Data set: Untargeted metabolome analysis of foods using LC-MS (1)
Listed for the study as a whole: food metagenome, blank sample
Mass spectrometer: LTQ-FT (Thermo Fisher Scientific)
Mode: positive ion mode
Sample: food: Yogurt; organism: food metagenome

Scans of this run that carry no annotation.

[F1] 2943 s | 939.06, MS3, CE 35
Mass:
672.5588 711.5193 728.1198 728.8565 784.6187 792.5684 812.3118 841.0776 843.7983 849.1564 857.5095 861.2356 874.6740 882.5944 916.7842 917.4438 921.1887 925.0686
RelativeIntensity:
11 14 22 13 28 18 13 56 16 21 25 13 59 63 24 13 14 100

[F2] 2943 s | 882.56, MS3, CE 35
Mass:
367.5804 523.3755 674.3934 699.5612 719.5521 732.3820 735.9027 745.4435 776.6738 778.1562 784.5879 800.9048 811.5446 818.0892 824.8926 825.9989 843.5834 864.9100
RelativeIntensity:
34 24 32 21 100 30 67 21 42 24 38 20 44 33 24 39 38 68

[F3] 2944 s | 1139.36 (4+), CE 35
Mass:
640.4556 787.5529 1014.2573 1076.9487 1080.9861 1101.5833 1106.1206 1212.2330 1238.1725 1256.0172 1305.0315 1312.7192 1337.4309 1412.5140 1930.2635 1935.3046 1971.8704 1996.5048
RelativeIntensity:
7 5 3 5 25 38 13 9 9 25 100 4 3 4 5 5 14 3

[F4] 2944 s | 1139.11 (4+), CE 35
Mass:
640.5208 1076.7151 1080.7683 1101.4100 1105.9673 1212.0513 1238.1146 1255.9412 1304.8804 1874.6042 1875.9163 1914.2073 1972.2438 1978.2552 1988.2454 1995.0792 1997.5105 1998.8011
RelativeIntensity:
10 9 17 39 15 9 17 27 100 6 6 5 27 40 8 9 5 10

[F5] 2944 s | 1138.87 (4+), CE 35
Mass:
1927.3798 1937.3754 1942.9410 1947.0135 1954.0028 1959.4667 1967.8265 1970.8655 1972.2355 1974.0515 1976.3187 1977.5602 1982.7395 1983.5770 1986.3160 1987.1614 1989.1569 1994.2751
RelativeIntensity:
23 32 14 25 35 18 12 21 16 30 12 13 24 19 29 20 26 100

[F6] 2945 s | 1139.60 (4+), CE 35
Mass:
640.4564 1014.0891 1076.9753 1080.5691 1081.2080 1084.4912 1101.7039 1106.1558 1189.1943 1212.4525 1238.4961 1256.1748 1305.1586 1312.5647 1313.6521 1957.2767 1973.8674 1981.0011
RelativeIntensity:
7 3 5 5 21 3 29 15 3 9 14 19 100 3 3 3 3 8

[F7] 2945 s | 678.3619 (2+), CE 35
Mass:
326.1044 491.2924 546.4088 550.4125 581.8226 595.9156 597.1826 621.4447 735.3984 806.4710 865.5447 866.6080 878.6993 946.5694 958.3732 962.5941 1091.6934 1190.7542
RelativeIntensity:
3 18 5 10 8 100 2 27 23 10 43 3 2 2 2 1 12 4

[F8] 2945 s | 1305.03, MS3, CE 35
Mass:
691.6313 847.8904 1056.0881 1110.2778 1192.2780 1206.1001 1217.3110 1221.7207 1234.8055 1249.8745 1255.8363 1257.8654 1261.2434 1266.9803 1275.0831 1284.0858 1288.0125 1290.4709
RelativeIntensity:
17 20 19 30 14 17 15 30 20 19 100 36 25 47 15 17 19 28

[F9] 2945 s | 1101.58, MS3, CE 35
Mass:
476.0802 679.7594 911.2820 914.1117 987.6184 998.1963 1007.8203 1025.1230 1027.6980 1028.3668 1051.7944 1053.6575 1057.9473 1060.5403 1064.7703 1065.3923 1066.2114 1081.8831
RelativeIntensity:
9 12 10 24 16 8 18 8 35 25 7 25 30 19 100 12 29 8

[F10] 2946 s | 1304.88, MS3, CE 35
Mass:
516.1930 526.4216 617.9384 632.2711 922.3862 926.4979 952.6393 994.9297 1109.4624 1188.0382 1201.8448 1235.0620 1237.3375 1249.7881 1255.7952 1261.0287 1283.3468 1289.1428
RelativeIntensity:
21 15 10 8 11 10 22 6 6 24 19 33 29 34 100 46 20 72

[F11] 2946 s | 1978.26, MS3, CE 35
Mass:
1877.2642 1883.0256 1909.2820 1914.8640 1921.8201 1926.0547 1933.3633 1934.6509 1937.3311 1939.1697 1946.7134 1948.8838 1954.3916 1960.4829 1964.0002 1967.7739 1971.1265 1975.0579
RelativeIntensity:
24 8 100 10 14 11 14 22 22 5 23 13 5 14 8 17 21 6

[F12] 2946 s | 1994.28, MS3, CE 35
Mass:
1904.5725 1918.4275 1919.8752 1925.7107 1932.3586 1942.4797 1950.0454 1954.2180 1956.5881 1958.2620 1959.5125 1967.0576 1967.7546 1974.5422 1978.4539 1983.4934 1984.5894 1988.7681
RelativeIntensity:
9 5 19 14 9 6 21 6 16 7 11 6 100 5 28 10 17 14

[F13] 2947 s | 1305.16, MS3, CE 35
Mass:
1183.9443 1192.4790 1200.4666 1212.4683 1220.3296 1221.8560 1224.2172 1227.6707 1229.2124 1234.9326 1238.4045 1246.7446 1256.0071 1261.3655 1267.4609 1287.6385 1289.2209 1290.1702
RelativeIntensity:
8 17 8 11 9 10 11 26 15 19 14 9 100 22 21 15 10 17

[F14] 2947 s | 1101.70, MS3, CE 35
Mass:
392.6656 509.1622 691.6129 914.0142 914.7173 933.7175 954.2460 979.4493 1023.0791 1027.7211 1032.3079 1041.9968 1058.0730 1064.8580 1065.7097 1066.8887 1069.0745 1076.5565
RelativeIntensity:
6 6 7 19 6 13 5 4 10 27 9 4 16 100 13 4 4 6

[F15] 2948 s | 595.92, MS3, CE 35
Mass:
227.0478 244.7170 326.3450 394.0833 465.1846 471.2192 482.1835 511.0444 522.4399 532.5418 533.6660 537.4818 546.4127 552.1271 560.4157 573.3602 581.9461 587.0955
RelativeIntensity:
5 4 4 8 13 12 7 10 26 3 3 4 52 4 27 4 100 11

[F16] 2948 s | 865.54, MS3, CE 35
Mass:
522.5937 593.6216 621.3925 702.6891 718.5281 804.9117 820.5721 837.5798 838.4066 848.4413
RelativeIntensity:
2 2 3 2 1 1 4 100 1 7

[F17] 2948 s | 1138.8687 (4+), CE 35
Mass:
1101.4805 1211.8718 1238.0010 1304.7865 1854.9371 1893.2506 1920.8688 1945.8875 1949.6180 1963.9562 1966.1683 1968.8702 1969.9032 1973.0125 1977.1493 1986.3427 1992.7784 1999.2067
RelativeIntensity:
17 12 34 70 27 37 17 14 100 14 18 60 25 33 71 23 15 20

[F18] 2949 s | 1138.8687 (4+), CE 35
Mass:
640.5143 840.6132 1014.2684 1076.8914 1081.0032 1084.5039 1101.5833 1106.1277 1189.3580 1212.4111 1238.3108 1255.9114 1305.0342 1937.4432 1962.1106 1970.4254 1984.8917 1998.7777
RelativeIntensity:
8 4 9 3 18 8 28 10 4 7 26 19 100 7 9 4 7 14

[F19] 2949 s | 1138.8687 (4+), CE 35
Mass:
640.4468 840.5946 1014.2747 1051.7532 1080.6034 1081.2107 1084.5093 1101.7014 1106.2513 1189.4382 1212.3809 1238.5002 1255.6091 1256.2415 1305.1600 1412.5259 1923.6967 1972.1697
RelativeIntensity:
6 5 7 4 4 19 5 30 14 7 8 29 4 18 100 6 5 4

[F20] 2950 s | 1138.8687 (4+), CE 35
Mass:
640.4658 1014.3859 1051.8639 1080.8083 1081.4331 1084.5427 1101.8403 1106.3213 1189.5311 1212.5652 1238.5630 1256.2246 1304.6570 1305.3440 1408.0844 1412.8951 1912.7960 1999.3759
RelativeIntensity:
8 12 5 6 20 6 40 19 6 9 41 22 7 100 5 4 7 6

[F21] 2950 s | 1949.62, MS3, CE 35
Mass:
1780.7114 1812.7576 1861.9089 1875.3289 1901.2766 1907.1423 1915.5662 1920.3735 1921.7776 1928.6594 1929.9348 1934.2542 1939.5095 1941.6125 1942.6506 1945.1733 1946.0745 1947.0203
RelativeIntensity:
5 4 5 8 5 11 7 5 11 100 4 39 10 8 41 8 32 4

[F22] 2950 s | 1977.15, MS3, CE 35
Mass:
1853.4543 1871.2759 1882.0073 1894.3511 1911.1140 1923.7634 1928.6323 1930.8347 1931.8708 1944.6404 1956.1995 1957.3269 1958.5508 1962.2214 1968.2854 1970.1360 1971.2756 1975.4316
RelativeIntensity:
13 9 12 20 7 41 36 38 78 24 15 14 36 100 14 72 16 7

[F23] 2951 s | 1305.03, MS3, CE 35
Mass:
743.2365 935.3247 1001.8582 1004.9740 1157.5980 1186.2871 1200.1787 1205.9321 1215.0494 1223.8596 1234.7361 1243.9103 1250.0544 1256.2817 1272.7507 1283.8634 1289.8362 1291.3518
RelativeIntensity:
26 22 22 42 37 34 27 66 28 35 60 28 77 100 21 22 56 47

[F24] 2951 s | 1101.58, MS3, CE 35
Mass:
526.3499 596.3298 654.3730 673.4715 755.9768 904.8384 923.5031 1011.0955 1019.0718 1024.9707 1032.1089 1048.7032 1053.7495 1064.7693
RelativeIntensity:
4 3 20 2 16 5 5 61 24 10 14 7 11 100

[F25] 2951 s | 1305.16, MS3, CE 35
Mass:
1122.6688 1140.8256 1146.1426 1169.4803 1174.9529 1212.4802 1221.1700 1228.9893 1235.0710 1246.5269 1249.8330 1255.9790 1261.5525 1262.2998 1267.3915 1270.3246 1289.4230 1290.3586
RelativeIntensity:
8 7 12 9 9 12 8 7 29 17 11 100 43 10 14 17 21 11

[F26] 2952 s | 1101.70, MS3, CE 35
Mass:
365.5259 655.4467 821.2573 831.1832 885.2327 899.6641 914.6307 973.5955 993.2988 998.6973 1010.4034 1032.4059 1040.8914 1053.7368 1060.8290 1064.9839 1068.9171 1080.5083
RelativeIntensity:
8 16 10 8 27 14 20 11 9 8 15 100 27 45 77 49 30 14

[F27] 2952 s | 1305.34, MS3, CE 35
Mass:
953.0260 1095.2554 1107.5637 1133.1396 1206.3442 1212.2854 1215.6674 1250.3807 1256.1261 1258.1049 1259.9521 1261.4297 1267.5179 1281.1981 1283.6882 1289.8408 1290.7295 1291.4781
RelativeIntensity:
19 12 14 12 42 20 19 59 100 18 15 31 23 16 17 18 21 15

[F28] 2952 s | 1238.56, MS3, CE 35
Mass:
726.5089 1017.2117 1019.7239 1107.5286 1120.4656 1130.8121 1136.2751 1137.7534 1139.2866 1146.1255 1168.5767 1180.2980 1183.8838 1189.1211 1195.0057 1199.6697 1200.8291 1225.7552
RelativeIntensity:
28 24 29 30 76 53 36 44 39 41 100 26 44 68 32 30 35 32

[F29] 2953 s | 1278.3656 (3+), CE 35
Mass:
827.4615 988.1458 1504.5511 1786.5848 1929.7316 1944.2230 1951.1497 1954.6556 1977.7488 1984.2765 1986.5085 1988.1731 1989.0968 1991.9689 1994.0100 1995.0385 1997.0084 1999.5198
RelativeIntensity:
3 4 5 2 14 3 26 4 8 3 6 4 3 4 100 38 3 17

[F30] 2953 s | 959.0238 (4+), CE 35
Mass:
583.3679 827.5001 988.1653 1002.9966 1191.2280 1197.1272 1306.8162 1504.0238 1950.2001 1956.6541 1981.6746 1983.0270 1985.5626 1986.2479 1993.1830 1995.2365 1996.6820 1997.9690
RelativeIntensity:
23 24 42 65 19 27 21 100 24 26 83 22 16 26 20 14 60 40

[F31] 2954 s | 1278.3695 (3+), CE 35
Mass:
1814.6237 1894.8424 1934.4734 1936.4148 1957.7909 1960.9479 1963.1683 1970.9441 1972.9056 1976.7006 1983.4364 1986.7159 1988.7120 1989.8016 1992.6786 1994.9626 1997.7758 1999.5012
RelativeIntensity:
21 7 7 51 6 12 12 16 100 25 14 11 9 7 6 12 15 24

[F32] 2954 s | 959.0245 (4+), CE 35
Mass:
1879.5651 1885.0399 1900.3199 1907.0306 1922.5061 1933.8707 1942.5924 1954.6515 1967.2325 1978.7889 1981.3983 1983.5603 1984.6838 1986.7020 1989.0476 1989.7340 1991.6072 1992.6877
RelativeIntensity:
19 11 12 46 19 22 100 15 9 19 55 20 10 46 39 16 31 11

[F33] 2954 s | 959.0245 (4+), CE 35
Mass:
583.4067 827.4944 871.8007 970.1795 988.2597 1003.1541 1154.5317 1191.3386 1197.2664 1306.9240 1454.7316 1495.1924 1503.7123 1504.4318 1932.0238 1972.0551 1973.2340 1979.5524
RelativeIntensity:
34 45 18 17 58 85 21 38 49 41 23 15 45 100 38 31 19 16

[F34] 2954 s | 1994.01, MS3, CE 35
Mass:
1804.1113 1898.1736 1914.2007 1935.3757 1939.4353 1945.6509 1946.5596 1951.5693 1957.8147 1960.7935 1962.4070 1964.2781 1977.6082 1982.6970 1983.6821 1985.0481 1990.0815 1991.2720
RelativeIntensity:
10 6 7 10 20 8 8 30 8 19 100 6 8 7 24 28 14 7

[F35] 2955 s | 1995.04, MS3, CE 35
Mass:
1892.7759 1913.4822 1920.6243 1922.9885 1934.4177 1943.5515 1947.1902 1957.4749 1958.7390 1960.3872 1966.0850 1971.8616 1976.2827 1977.1003 1980.4104 1982.7710 1984.5632 1986.8752
RelativeIntensity:
18 32 15 36 18 20 22 19 23 24 20 36 100 21 17 39 48 42

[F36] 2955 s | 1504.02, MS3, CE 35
Mass:
593.8284 716.2029 1072.4797 1232.5483 1251.3944 1390.1210 1399.7822 1408.3037 1430.1707 1432.0751 1439.4310 1476.9307 1477.8461 1486.3302
RelativeIntensity:
15 6 52 39 13 49 10 100 52 13 50 7 36 93

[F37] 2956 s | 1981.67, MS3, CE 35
Mass:
1866.2129 1883.1055 1905.7986 1926.6150 1933.1594 1940.7656 1943.3328 1948.2837 1950.6501 1953.2458 1954.4131 1956.6125 1957.4600 1959.9255 1961.6506 1962.2986 1973.7439 1978.4084
RelativeIntensity:
39 34 27 16 29 20 23 30 17 100 17 13 12 33 34 46 23 69

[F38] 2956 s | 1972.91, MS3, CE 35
Mass:
1796.4321 1836.7612 1879.9375 1886.7412 1914.9348 1930.8469 1941.6318 1945.2407 1947.6235 1954.2671 1955.1357 1955.9900 1957.8064 1963.6741 1964.4021 1965.2395 1967.1917 1970.3552
RelativeIntensity:
4 3 10 4 4 10 3 39 5 5 3 12 3 6 5 100 14 3

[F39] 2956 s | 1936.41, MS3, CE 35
Mass:
1815.2993 1828.7842 1842.6482 1873.1963 1878.2188 1880.1243 1888.3762 1890.4636 1903.2874 1906.4863 1908.4504 1915.5684 1918.8945 1922.6257 1924.0017 1926.4514 1931.8665 1932.9661
RelativeIntensity:
5 5 15 10 6 26 28 5 100 36 9 9 12 11 72 42 18 12

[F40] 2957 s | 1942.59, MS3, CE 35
Mass:
728.4001 1829.9839 1862.4331 1871.2681 1880.3694 1886.4458 1893.1016 1895.0344 1909.3147 1913.2542 1917.1555 1923.0471 1925.0872 1925.8828 1926.9226 1933.2610 1935.5457 1937.5754
RelativeIntensity:
16 33 15 19 100 21 20 22 15 19 20 12 19 29 68 64 62 41

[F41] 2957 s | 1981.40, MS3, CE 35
Mass:
1841.3281 1888.5088 1913.1487 1914.0786 1915.5696 1920.9321 1926.5337 1942.7795 1945.3157 1953.7112 1954.7742 1963.5759 1965.2148 1966.4072 1970.8447 1974.5691 1976.4744 1977.2517
RelativeIntensity:
11 14 8 100 6 13 10 46 19 8 17 9 7 31 82 7 24 19

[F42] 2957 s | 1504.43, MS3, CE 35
Mass:
608.1335 639.5517 861.7302 915.2819 1014.5659 1032.8744 1142.4583 1178.2092 1221.2003 1264.5012 1268.8932 1351.3647 1385.0896 1390.4258 1445.5151 1447.9958 1476.8495 1485.8121
RelativeIntensity:
25 28 27 26 34 55 38 26 30 55 87 28 24 38 26 31 100 84

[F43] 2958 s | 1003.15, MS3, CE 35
Mass:
281.3020 516.7755 625.2236 673.4340 749.0692 760.5706 761.9480 865.1680 870.5294 902.9802 917.1283 938.0974 964.1465 965.2727 969.8875 979.1226 988.1029 988.9221
RelativeIntensity:
16 9 9 11 11 7 11 13 28 11 7 7 21 7 40 14 100 6

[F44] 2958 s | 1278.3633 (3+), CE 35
Mass:
827.4462 988.1097 1454.3401 1494.8560 1495.5759 1503.9438 1786.2961 1795.1613 1905.6586 1935.7894 1962.7767 1966.9935 1967.8864 1974.7501 1977.5089 1989.7262 1990.5828 1996.8655
RelativeIntensity:
33 28 18 12 17 100 19 42 18 14 26 68 35 72 73 13 11 24

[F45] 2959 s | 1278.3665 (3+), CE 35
Mass:
1795.3234 1921.9968 1924.9817 1929.6088 1934.4437 1939.2415 1945.6976 1951.0270 1966.6583 1968.4044 1969.1139 1979.5417 1980.5187 1983.0963 1989.2335 1993.7738 1996.2322 1998.3915
RelativeIntensity:
17 21 28 16 15 66 81 48 30 19 14 33 32 31 36 56 45 100

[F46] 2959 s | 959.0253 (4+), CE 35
Mass:
583.4186 827.4560 828.5659 871.7501 988.3360 1003.1559 1154.7849 1191.1788 1197.3170 1306.9379 1454.5027 1495.2533 1504.3019 1954.7034 1956.6613 1986.4781 1990.8414 1997.2799
RelativeIntensity:
17 35 14 22 53 63 11 32 26 44 24 16 100 18 17 13 13 17

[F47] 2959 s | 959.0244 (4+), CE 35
Mass:
1852.2145 1856.5682 1919.5399 1925.5369 1934.5641 1938.3684 1941.2284 1951.6355 1953.6014 1955.7399 1967.6066 1985.6434 1990.8158 1993.8993 1994.9926 1996.5392 1998.9108 1999.7180
RelativeIntensity:
25 16 27 12 29 78 37 12 11 15 27 20 18 59 100 35 13 89

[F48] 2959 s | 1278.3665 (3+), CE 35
Mass:
827.5215 828.6506 926.4259 979.3252 988.3163 1454.6188 1495.2747 1504.1976 1731.3196 1786.3553 1795.3372 1858.9915 1860.0442 1972.4086 1973.5924 1982.8235 1985.5417 1998.8373
RelativeIntensity:
25 7 5 4 31 20 14 100 11 10 50 10 6 4 12 5 9 11

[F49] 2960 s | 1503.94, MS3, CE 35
Mass:
498.6405 677.9135 774.9872 827.3575 1268.7581 1313.8214
RelativeIntensity:
23 59 99 37 68 100

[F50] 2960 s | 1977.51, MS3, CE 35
Mass:
1824.1719 1837.5046 1854.4084 1869.3584 1893.4775 1905.0830 1917.4070 1922.0320 1927.7383 1939.1404 1954.0237 1954.6528 1963.4258 1966.4832 1969.1975 1971.7368 1974.6240 1975.7615
RelativeIntensity:
20 10 24 81 100 11 51 18 25 11 86 73 19 17 15 34 58 26

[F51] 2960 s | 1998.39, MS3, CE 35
Mass:
1874.0674 1908.6577 1909.4087 1941.4958 1943.0901 1953.3127 1954.8474 1956.9583 1957.7351 1960.5083 1964.4363 1975.2283 1977.0750 1983.4910 1985.1692 1986.3157 1990.9197 1993.8406
RelativeIntensity:
15 16 19 18 19 20 17 12 15 13 30 26 31 19 45 18 100 25

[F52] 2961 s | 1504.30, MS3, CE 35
Mass:
739.8024 763.6825 795.5560 900.4872 923.2358 1032.3535 1182.2859 1268.9309 1314.8350 1322.7432 1340.9858 1381.5195 1400.1648 1403.3473 1426.8920 1438.8304 1486.3257 1490.1552
RelativeIntensity:
19 36 18 62 19 27 27 18 18 27 18 23 22 22 46 70 100 28

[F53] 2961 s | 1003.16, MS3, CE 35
Mass:
435.2289 453.2207 666.7006 726.4107 757.5475 834.5094 838.6855 874.4878 892.4176 903.1161 912.9059 936.8650 964.1707 969.8254 987.9510 988.7042
RelativeIntensity:
22 19 88 100 66 28 36 58 67 86 41 70 49 58 79 84

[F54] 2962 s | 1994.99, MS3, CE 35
Mass:
1873.9651 1877.8420 1883.5251 1906.0735 1909.6033 1922.2737 1959.0735 1960.8147 1974.1172 1979.8989 1981.4641 1982.3264 1983.1106 1985.0339 1987.0654 1991.1511 1991.8650 1992.6619
RelativeIntensity:
6 6 11 16 19 10 17 14 6 34 30 6 100 65 83 33 33 8

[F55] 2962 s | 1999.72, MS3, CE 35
Mass:
1824.6001 1872.5271 1874.4602 1875.6255 1893.4309 1933.4919 1945.3391 1950.9094 1954.4595 1958.7954 1966.4614 1968.7366 1976.1516 1977.8503 1979.6833 1987.2830 1990.8386 1997.6792
RelativeIntensity:
10 11 10 5 9 10 7 18 5 5 5 12 12 32 10 100 12 9

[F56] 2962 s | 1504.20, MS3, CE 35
Mass:
638.4442 833.7036 1033.0542 1150.8218 1170.8655 1198.1285 1214.8696 1221.3680 1299.6768 1389.5358 1395.9075 1403.6324 1445.4286 1460.3270 1463.9862 1477.3724 1482.1650 1485.1476
RelativeIntensity:
32 25 40 49 24 17 21 23 39 35 57 25 18 27 45 51 100 23

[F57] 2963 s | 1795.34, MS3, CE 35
Mass:
820.2822 1368.7378 1535.3507 1673.0111 1679.2321 1681.9025 1735.6998 1737.7806 1744.9497 1747.9253 1760.9921 1766.1852 1777.6190 1785.0719
RelativeIntensity:
28 30 16 7 51 100 17 14 26 85 39 52 92 17

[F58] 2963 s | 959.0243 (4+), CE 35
Mass:
583.4106 827.5402 871.7324 988.1245 1002.9998 1191.3228 1197.2759 1306.8868 1454.3730 1504.0529 1926.5990 1931.3489 1941.5950 1960.8167 1971.9064 1983.7982 1985.3358 1986.2264
RelativeIntensity:
33 43 41 58 69 24 40 50 27 100 15 17 27 23 17 25 38 23

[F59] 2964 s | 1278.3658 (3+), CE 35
Mass:
827.4842 988.0234 1404.9069 1454.5077 1495.2174 1503.9701 1786.8114 1795.2338 1912.8528 1916.8103 1956.2737 1969.8290 1979.4924 1981.9147 1985.8605 1989.4543 1993.6969 1997.3978
RelativeIntensity:
36 22 11 30 27 100 11 54 15 12 20 15 74 13 23 40 16 11

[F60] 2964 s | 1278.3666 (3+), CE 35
Mass:
1923.0496 1959.4730 1962.5779 1963.7664 1967.3381 1971.1180 1971.8075 1972.4983 1974.0184 1974.9784 1976.6649 1978.3905 1983.7352 1989.2792 1990.5726 1994.4723 1996.0885 1999.5906
RelativeIntensity:
15 27 65 17 77 19 40 20 21 26 50 35 30 100 41 36 17 32

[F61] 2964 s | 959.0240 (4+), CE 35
Mass:
1873.6173 1898.5492 1917.0374 1936.4633 1938.5968 1952.2889 1962.4929 1965.2946 1967.3334 1982.2552 1983.3333 1984.3326 1985.1410 1986.5769 1989.3624 1991.9548 1996.2880 1997.7997
RelativeIntensity:
4 3 19 46 17 6 10 4 100 5 5 6 3 5 3 6 17 15

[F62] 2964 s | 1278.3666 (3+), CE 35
Mass:
827.4812 828.5048 988.2213 1454.6351 1495.1991 1503.5083 1504.1350 1504.9323 1522.9222 1731.5018 1786.6595 1795.3870 1859.0388 1860.0402 1972.7010 1987.1296 1992.9690 1995.7747
RelativeIntensity:
30 7 37 17 7 8 100 5 5 7 8 55 11 7 15 5 5 7

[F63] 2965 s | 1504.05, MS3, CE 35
Mass:
602.2795 650.3309 860.3248 896.7551 933.4706 970.3259 1191.4590 1268.6455 1283.3119 1286.9954 1313.7697 1372.8900 1467.6066 1468.9242 1477.2717 1478.0338 1482.0106
RelativeIntensity:
33 51 12 12 10 15 25 41 37 17 9 27 26 32 100 66 42

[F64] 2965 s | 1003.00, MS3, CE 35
Mass:
523.3595 599.8307 634.7755 666.4070 712.9313 756.7040 798.2727 802.1334 903.8140 926.5541 929.0305 933.6204 979.1180 986.1082 988.2468 990.9673
RelativeIntensity:
9 8 11 58 14 9 35 12 25 27 26 75 100 12 58 32

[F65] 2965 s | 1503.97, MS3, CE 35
Mass:
1041.4565 1091.4293 1272.5400 1309.9231 1386.1052 1390.5909 1431.7888 1486.6097
RelativeIntensity:
25 100 86 49 81 57 48 100

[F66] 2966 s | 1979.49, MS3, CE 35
Mass:
1898.4578 1905.4910 1907.9170 1908.9297 1920.2830 1931.0627 1944.7661 1947.5986 1948.7908 1949.7925 1953.9644 1958.0051 1962.4934 1966.8132 1967.8198 1972.0813 1974.0588 1976.5400
RelativeIntensity:
21 13 15 41 20 11 23 100 22 12 37 12 71 20 27 41 56 47

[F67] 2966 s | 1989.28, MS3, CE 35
Mass:
1886.9941 1897.8735 1903.5334 1912.7063 1922.0261 1929.0532 1932.8713 1938.5957 1941.8357 1943.5542 1955.8574 1961.7961 1963.0774 1966.9343 1967.7771 1973.3152 1975.5203 1986.5803
RelativeIntensity:
7 15 8 6 5 9 10 5 100 6 9 15 11 39 8 11 10 15

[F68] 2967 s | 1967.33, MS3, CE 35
Mass:
1855.0315 1870.1685 1871.3350 1879.1277 1881.6072 1895.3743 1904.8235 1927.5388 1933.5422 1940.3938 1941.3274 1945.4258 1946.7224 1950.8582 1952.3496 1959.2104 1960.4001 1965.0803
RelativeIntensity:
50 11 10 23 10 16 30 12 31 25 15 19 9 12 100 29 16 11

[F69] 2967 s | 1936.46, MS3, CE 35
Mass:
1731.5229 1846.4744 1853.2280 1871.0671 1889.2517 1890.1125 1891.3752 1892.0081 1897.1228 1900.4197 1911.9673 1913.9788 1917.0535 1923.4187 1925.5811 1930.3606 1931.0457 1932.8018
RelativeIntensity:
6 17 13 7 7 8 7 12 14 10 17 7 17 7 60 100 79 8

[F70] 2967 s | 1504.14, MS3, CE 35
Mass:
857.4182 933.9874 1083.5935 1090.9138 1192.2439 1240.5956 1259.9116 1268.6924 1286.8162 1291.8020 1313.5587 1348.1345 1390.3757 1432.3043 1435.9064 1447.0746 1486.2428 1493.2303
RelativeIntensity:
15 7 14 11 19 7 9 16 8 23 11 15 15 9 16 19 100 7

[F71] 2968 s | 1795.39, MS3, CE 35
Mass:
615.3813 1206.9772 1525.2953 1578.3438 1637.8152 1670.9006 1690.3903 1701.7028 1735.5428 1754.3914 1755.2046 1758.5151 1762.2117 1766.6117 1783.8987
RelativeIntensity:
100 12 9 18 9 26 37 45 39 41 28 37 61 19 61

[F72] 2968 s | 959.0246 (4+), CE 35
Mass:
583.4078 827.4528 828.5305 871.6899 970.1581 988.2612 997.2066 1003.1343 1154.5153 1191.2271 1197.2700 1306.8519 1307.5277 1454.5891 1503.7941 1504.4929 1614.7737 1973.4343
RelativeIntensity:
32 46 11 26 21 75 10 100 15 34 47 35 15 21 74 65 11 35

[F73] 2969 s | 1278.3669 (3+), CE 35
Mass:
827.5021 828.5833 988.2709 1454.6240 1495.3336 1504.2526 1731.3406 1786.2966 1795.3650 1796.1096 1858.9403 1859.9620 1926.4550 1931.1285 1957.7775 1972.2645 1989.6624 1992.9241
RelativeIntensity:
27 8 24 20 11 100 5 6 47 5 8 6 5 6 7 7 8 10

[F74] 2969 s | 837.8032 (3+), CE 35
Mass:
653.2659 827.4607 930.0052 1134.3842 1892.6418 1910.3878 1933.9205 1938.4867 1940.2357 1958.4872 1961.4045 1964.2581 1965.3270 1966.3026 1973.1653 1984.8020 1990.1708 1994.8723
RelativeIntensity:
23 22 64 24 21 32 55 16 17 21 14 23 15 42 16 30 23 100
